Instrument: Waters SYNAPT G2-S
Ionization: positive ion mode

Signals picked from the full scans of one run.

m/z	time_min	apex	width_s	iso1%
339.2898	4.44	4.4e2	61	-
277.1900	4.44	4.0e2	45	-
728.2254	4.49	7.0e2	66	-
130.1227	4.49	6.3e2	20	-
234.9391	4.49	5.6e2	15	-
376.3532	4.49	3.0e2	17	-
459.4742	4.57	7.8e2	77	-
137.0957	4.57	6.8e2	52	-
181.0096	4.57	6.2e2	25	-
313.0357	4.57	4.4e2	24	-
197.1310	4.57	4.1e2	65	-
464.2597	4.63	7.6e2	29	-
568.3424	4.63	7.5e2	25	-
117.1026	4.63	7.5e2	111	-
180.0327	4.63	6.9e2	17	-
111.0922	4.63	6.1e2	120	-
399.2501	4.63	6.1e2	94	-
296.2942	4.63	6.0e2	77	-
177.0006	4.63	5.7e2	20	-
664.4620	4.63	4.6e2	49	-
170.1297	4.63	3.3e2	29	-
838.2283	4.71	5.2e2	40	-
313.3209	4.71	4.2e2	20	-
286.3076	4.71	3.3e2	20	-
241.2348	4.77	7.3e2	32	-
666.3805	4.77	5.6e2	97	-
614.1867	4.77	4.5e2	57	-
693.1806	4.77	4.5e2	106	-
206.1173	4.85	8.1e2	29	-
476.3051	4.85	6.8e2	60	-
152.0574	4.85	6.6e2	15	-
191.0560	4.85	6.0e2	40	-
353.2471	4.85	5.9e2	42	-
371.0637	4.91	9.9e2	225	41
391.0534	4.91	9.5e2	15	-
466.9833	4.91	9.1e2	15	-
519.9849	4.91	9.0e2	15	-
266.9991	4.91	7.8e2	168	-
521.9836	4.91	7.6e2	15	-
391.2832	4.91	7.2e2	82	-
283.0478	4.91	6.4e2	45	-
324.9862	4.91	5.6e2	57	-
464.9828	4.91	5.2e2	15	-
166.0728	4.91	5.0e2	20	-
291.9947	4.91	3.7e2	42	-
126.0917	4.91	3.6e2	20	-
503.1043	4.97	8.0e2	57	52
343.0151	4.97	6.5e2	17	-
468.9781	4.97	5.4e2	15	-
666.3897	4.97	5.3e2	65	-
150.0908	4.97	4.6e2	32	-
268.9777	4.97	4.6e2	33	-
696.4358	4.97	4.2e2	74	-
430.0888	4.97	4.2e2	49	-
237.0796	4.97	3.9e2	57	-
400.9846	4.97	3.2e2	20	-
103.0757	4.97	2.9e2	33	-
261.1918	5.05	6.4e2	60	-
343.9924	5.05	5.9e2	82	-
193.1452	5.05	4.6e2	53	-
175.1329	5.05	4.1e2	89	-
429.0871	5.11	7.9e2	102	-
346.3117	5.11	7.1e2	62	-
362.2734	5.11	5.9e2	77	-
174.0900	5.11	4.3e2	69	-
172.0969	5.11	3.8e2	20	-
297.2169	5.19	6.2e2	171	-
417.0347	5.19	4.7e2	44	-
252.1947	5.19	4.5e2	45	-
432.2794	5.19	3.9e2	62	-
388.2534	5.19	3.1e2	28	-
848.7445	5.19	2.2e2	28	-
343.2949	5.25	7.0e2	146	-
195.1581	5.25	5.5e2	25	-
354.2835	5.25	4.9e2	105	-
564.3551	5.25	4.7e2	40	-
237.1585	5.25	4.1e2	33	-
166.1077	5.25	3.4e2	33	-
218.9894	5.33	1.0e3	20	-
194.1177	5.33	9.8e2	28	-
331.2087	5.33	8.4e2	130	-
160.1336	5.33	7.4e2	24	-
570.2865	5.33	7.3e2	28	-
203.0148	5.33	5.9e2	24	-
371.1001	5.33	5.1e2	60	-
228.1015	5.33	5.1e2	109	-
125.1079	5.33	5.0e2	82	-
196.9969	5.33	4.3e2	20	-
522.5919	5.33	4.2e2	65	-
341.3530	5.33	4.0e2	78	-
176.1279	5.33	3.9e2	117	-
708.1281	5.33	3.8e2	28	-
166.1590	5.33	3.5e2	65	-
838.2387	5.33	3.4e2	25	-
237.2320	5.39	4.6e2	53	-
335.1263	5.39	4.4e2	48	-
512.4122	5.39	4.3e2	60	-
129.1033	5.39	3.8e2	48	-
322.2110	5.44	8.4e2	85	-
503.1081	5.44	5.8e2	40	-
242.2838	5.44	5.2e2	122	-
763.2030	5.44	4.8e2	32	-
252.1707	5.44	4.8e2	33	-
181.1344	5.44	4.3e2	40	-
153.0913	5.44	3.9e2	37	-
822.7497	5.44	3.6e2	65	-
178.1228	5.44	3.4e2	44	-
524.3655	5.44	3.2e2	33	-
707.1286	5.52	7.8e2	48	-
251.0462	5.52	5.6e2	90	-
167.1554	5.52	4.3e2	45	-
105.0341	5.52	4.1e2	89	-
629.3100	5.52	3.5e2	25	-
236.1656	5.52	3.3e2	35	-
101.0087	5.52	3.1e2	28	-
241.2722	5.52	3.1e2	44	-
348.3248	5.58	8.1e2	127	-
699.3729	5.58	8.1e2	25	-
584.3317	5.58	7.8e2	48	-
440.3453	5.58	7.7e2	17	-
210.1565	5.58	5.2e2	85	-
231.2520	5.58	5.1e2	48	-
327.0753	5.58	4.7e2	65	-
225.1963	5.58	4.6e2	37	-
823.7476	5.58	4.3e2	28	-
447.2492	5.58	4.2e2	48	-
459.2769	5.58	3.7e2	37	-
253.1431	5.58	3.2e2	37	-
376.3548	5.58	2.9e2	32	-
114.8936	5.66	1.1e3	60	-
323.1952	5.66	9.6e2	57	-
664.4508	5.66	8.4e2	44	-
585.2864	5.66	6.1e2	69	-
125.0261	5.66	5.0e2	73	-
271.1505	5.66	5.0e2	57	-
533.3419	5.66	3.4e2	48	-
210.1783	5.66	2.5e2	28	-
187.0965	5.72	1.0e3	33	-
226.1434	5.72	8.9e2	105	-
195.1854	5.72	7.7e2	205	-
280.1898	5.72	6.3e2	90	-
453.2068	5.72	6.3e2	90	-
327.3795	5.72	3.9e2	45	-
551.6235	5.72	3.9e2	17	-
409.1770	5.80	9.9e2	57	-
426.3228	5.80	9.5e2	32	-
751.2192	5.80	9.3e2	57	-
368.4237	5.80	8.1e2	73	-
497.2349	5.80	5.6e2	65	-
351.0986	5.80	4.5e2	48	-
234.1842	5.80	4.4e2	45	-
309.1882	5.80	3.9e2	57	-
783.1407	5.80	3.8e2	44	-
556.4415	5.80	3.6e2	85	-
103.9553	5.80	3.5e2	28	-
409.1822	5.86	9.9e2	133	-
347.1822	5.86	6.3e2	65	-
310.2199	5.86	5.4e2	53	-
431.2753	5.86	5.2e2	20	-
661.2722	5.86	5.1e2	35	-
445.2926	5.86	3.5e2	48	-
522.5965	5.86	2.9e2	37	-
302.1949	5.92	8.3e2	37	-
429.2387	5.92	8.3e2	57	-
780.1567	5.92	8.1e2	32	-
181.0338	5.92	7.2e2	28	-
237.1965	5.92	6.7e2	82	-
689.1902	5.92	5.4e2	97	-
139.9154	5.92	4.7e2	24	-
723.5072	5.92	4.7e2	45	-
555.2992	5.92	4.4e2	37	-
188.1286	5.92	4.0e2	77	-
223.2167	5.92	3.6e2	57	-
176.8757	6.00	1.2e3	28	-
836.2209	6.00	9.7e2	48	44
160.9018	6.00	8.6e2	37	-
116.0710	6.00	7.8e2	62	-
139.1231	6.00	7.3e2	80	-
375.2146	6.00	6.6e2	41	-
727.2280	6.00	6.6e2	50	62
836.2475	6.00	6.3e2	24	-
250.1923	6.00	4.6e2	49	-
122.9811	6.00	4.6e2	20	-
577.3678	6.00	4.3e2	82	-
673.3376	6.00	3.8e2	65	-
167.1533	6.00	3.4e2	32	-
697.2122	6.05	1.1e3	17	-
209.1661	6.05	9.8e2	37	-
681.2396	6.05	9.7e2	20	-
120.9823	6.05	7.5e2	32	-
287.2356	6.05	6.9e2	40	-
758.5566	6.05	6.5e2	44	-
477.2976	6.05	5.5e2	178	-
251.1365	6.05	5.4e2	28	-
289.1420	6.05	4.7e2	60	-
693.1719	6.05	2.8e2	28	-
144.9275	6.05	2.5e2	20	-
645.2926	6.13	8.8e2	21	-
775.3621	6.13	6.3e2	37	-
170.1371	6.13	6.2e2	57	-
571.2712	6.13	4.2e2	32	-
541.2545	6.13	3.8e2	45	-
641.2841	6.13	3.4e2	44	-
101.0081	6.13	2.8e2	37	-
337.2732	6.19	1.1e3	25	-
726.2303	6.19	8.3e2	17	-
725.2323	6.19	7.4e2	45	-
322.2126	6.19	7.4e2	42	-
195.1577	6.19	5.3e2	77	-
231.2498	6.19	3.4e2	25	-
668.3958	6.19	2.9e2	40	-
576.1195	6.27	1.2e3	20	-
367.0545	6.27	8.5e2	15	-
731.3443	6.27	8.4e2	24	-
555.2382	6.27	8.4e2	24	-
687.3219	6.27	7.4e2	33	-
170.1647	6.27	4.7e2	45	-
135.0661	6.27	4.6e2	20	-
687.3147	6.33	1.1e3	24	-
622.3601	6.33	1.0e3	20	-
339.2888	6.33	1.0e3	57	-
666.3902	6.33	1.0e3	28	-
137.3230	6.33	9.8e2	28	-
150.0772	6.33	9.4e2	17	-
117.1028	6.33	7.8e2	57	-
798.4606	6.33	7.5e2	12	-
710.4117	6.33	7.2e2	32	-
613.1737	6.33	6.6e2	102	-
754.4439	6.33	6.5e2	17	-
578.2876	6.33	5.5e2	37	-
253.1915	6.33	4.3e2	65	-
231.0850	6.33	3.5e2	44	-
564.3568	6.33	3.3e2	37	-
343.9926	6.33	3.1e2	37	-
224.1281	6.39	1.1e3	70	-
599.2650	6.39	8.8e2	24	-
537.2778	6.39	8.4e2	37	-
784.5737	6.39	6.5e2	62	-
346.9958	6.39	6.3e2	32	-
348.3230	6.39	6.3e2	57	-
225.1605	6.39	5.7e2	97	-
118.1235	6.39	5.3e2	15	-
740.4603	6.39	4.7e2	40	-
163.0755	6.39	4.5e2	89	-
371.3277	6.39	3.6e2	32	-
313.0506	6.47	1.1e3	28	-
429.2347	6.47	1.1e3	28	-
490.2843	6.47	1.1e3	20	-
446.2609	6.47	9.3e2	20	-
722.5072	6.47	8.9e2	50	-
346.0017	6.47	7.3e2	28	-
782.5583	6.47	6.5e2	37	-
192.1013	6.47	5.6e2	53	-
385.2066	6.47	5.4e2	17	-
219.1847	6.47	4.7e2	28	-
330.0303	6.47	4.5e2	28	-
327.0787	6.47	4.4e2	40	-
503.1038	6.47	4.4e2	73	-
760.5849	6.47	4.3e2	45	-
393.2399	6.47	4.1e2	28	-
122.0712	6.47	3.4e2	25	-
148.0965	6.47	2.8e2	32	-
111.0924	6.53	7.1e2	37	-
170.1293	6.53	6.4e2	49	-
399.2502	6.53	5.6e2	125	-
129.1024	6.53	4.1e2	32	-
265.1110	6.53	3.8e2	90	-
296.2965	6.53	3.4e2	49	-
154.1226	6.53	3.4e2	28	-
135.1204	6.53	2.9e2	65	-
143.0732	6.67	1.1e3	20	-
621.3291	6.67	1.0e3	28	-
623.3478	6.67	1.0e3	28	-
180.0995	6.67	9.9e2	15	-
282.0895	6.67	9.2e2	17	-
140.1076	6.67	7.3e2	20	-
222.1696	6.67	7.1e2	28	-
547.3571	6.67	5.6e2	33	-
763.2049	6.67	5.1e2	37	-
375.2130	6.67	4.9e2	20	-
388.2529	6.67	2.9e2	73	-
121.0402	6.75	7.2e2	20	-
357.0661	6.75	5.4e2	33	-
207.0324	6.75	5.2e2	32	-
476.3053	6.75	4.3e2	106	-
221.0844	6.75	4.1e2	37	-
148.1335	6.75	3.9e2	24	-
430.0856	6.75	3.8e2	28	-
608.3817	6.75	3.5e2	118	-
600.4672	6.75	2.9e2	72	-
404.1589	6.81	1.1e3	20	-
458.4701	6.81	1.1e3	141	-
611.1864	6.81	1.0e3	41	-
268.2630	6.81	1.0e3	20	-
524.3673	6.81	9.1e2	25	-
780.5495	6.81	8.9e2	15	-
294.2063	6.81	8.9e2	65	-
371.2255	6.81	7.3e2	77	-
522.3540	6.81	7.2e2	12	-
142.0861	6.81	7.1e2	15	-
520.3340	6.81	7.0e2	73	-
265.0341	6.81	6.6e2	20	-
306.3044	6.81	4.4e2	113	-
461.1942	6.81	3.9e2	24	-
824.7740	6.81	3.8e2	20	-
457.2717	6.81	3.6e2	25	-
564.3541	6.81	2.9e2	56	-
611.3545	6.81	2.7e2	28	-
613.3841	6.81	2.7e2	32	-
815.6540	6.81	2.5e2	15	-
550.6303	6.86	8.4e2	56	58
215.0935	6.86	7.9e2	17	-
114.8939	6.86	6.9e2	23	-
168.0656	6.86	6.6e2	25	-
252.0516	6.86	6.5e2	32	-
294.2043	6.86	6.4e2	113	-
184.0741	6.86	5.8e2	37	-
170.0494	6.86	4.5e2	17	-
429.2394	6.86	4.4e2	33	-
210.1844	6.86	4.3e2	28	-
415.2497	6.86	3.9e2	48	-
810.5916	6.86	3.1e2	25	-
126.0550	6.94	1.1e3	13	-
421.0992	6.94	4.8e2	20	-
236.0725	6.94	3.9e2	28	-
796.2750	7.00	5.2e2	25	-
104.3075	7.00	3.6e2	23	-
162.8990	7.00	3.4e2	28	-
212.9788	7.22	9.3e2	16	-
184.0959	7.22	6.2e2	16	-
183.0613	7.22	5.6e2	20	-
347.3254	7.22	4.5e2	20	-
235.1668	7.22	4.5e2	28	-
395.1657	7.22	4.4e2	178	-
663.4404	7.22	3.5e2	25	-
118.2559	7.22	2.9e2	33	-
118.2125	7.27	4.3e2	16	-
118.3373	7.27	4.1e2	40	-
614.1784	7.27	3.3e2	40	-
487.5043	7.27	2.8e2	64	-
118.3067	7.33	4.7e2	36	-
118.3297	7.33	4.1e2	25	-
248.0274	7.33	3.9e2	16	-
118.3177	7.33	3.7e2	28	-
375.3577	7.33	3.1e2	25	-
355.2629	7.33	3.1e2	15	-
118.2903	7.33	3.0e2	15	-
836.2472	7.41	7.2e2	20	-
439.1918	7.41	6.8e2	52	-
240.9874	7.41	6.5e2	28	-
225.9696	7.41	5.3e2	16	-
150.0584	7.41	4.4e2	20	-
188.0046	7.41	4.2e2	15	-
207.0336	7.41	3.3e2	28	-
349.1834	7.41	3.3e2	48	-
118.1243	7.41	2.9e2	36	-
118.2628	7.41	2.6e2	20	-
761.2020	7.47	6.2e2	36	-
305.1554	7.47	5.4e2	88	-
118.2348	7.47	5.0e2	28	-
283.0488	7.47	3.2e2	28	-
328.2079	7.47	2.5e2	28	-
222.1703	7.55	9.4e2	36	-
220.0835	7.55	4.7e2	23	-
664.4550	7.55	4.6e2	40	-
506.3179	7.55	2.7e2	41	-
415.2550	7.55	2.6e2	36	-
334.3375	7.61	8.7e2	69	-
726.2294	7.61	5.9e2	36	-
727.2265	7.61	5.2e2	25	-
280.0954	7.61	4.1e2	88	-
379.1944	7.61	2.8e2	25	-
240.2680	7.69	1.1e3	65	-
120.9823	7.69	1.1e3	33	-
308.1837	7.69	9.7e2	60	-
306.3080	7.69	3.3e2	53	-
324.3276	7.69	2.0e2	28	-
751.2293	7.74	1.1e3	36	43
327.2026	7.74	5.7e2	23	-
275.1073	7.74	4.3e2	40	-
520.3312	7.74	4.0e2	65	-
210.1854	7.74	3.7e2	33	-
162.0096	7.74	2.5e2	25	-
351.1406	7.74	2.2e2	56	-
273.1668	7.80	1.0e3	28	-
181.0332	7.80	8.3e2	28	-
144.9275	7.80	5.8e2	61	-
142.0349	7.80	5.8e2	53	-
267.9671	7.80	5.2e2	20	-
103.9562	7.80	5.1e2	53	-
178.8735	7.80	4.7e2	56	-
276.0476	7.80	4.1e2	32	-
176.1283	7.80	3.7e2	48	-
122.9807	7.80	3.7e2	28	-
269.9658	7.80	3.6e2	20	-
291.0824	7.80	2.8e2	20	-
290.1757	7.80	2.1e2	23	-
237.1159	7.88	8.9e2	20	-
251.0446	7.88	3.3e2	60	-
102.9689	7.88	3.3e2	76	-
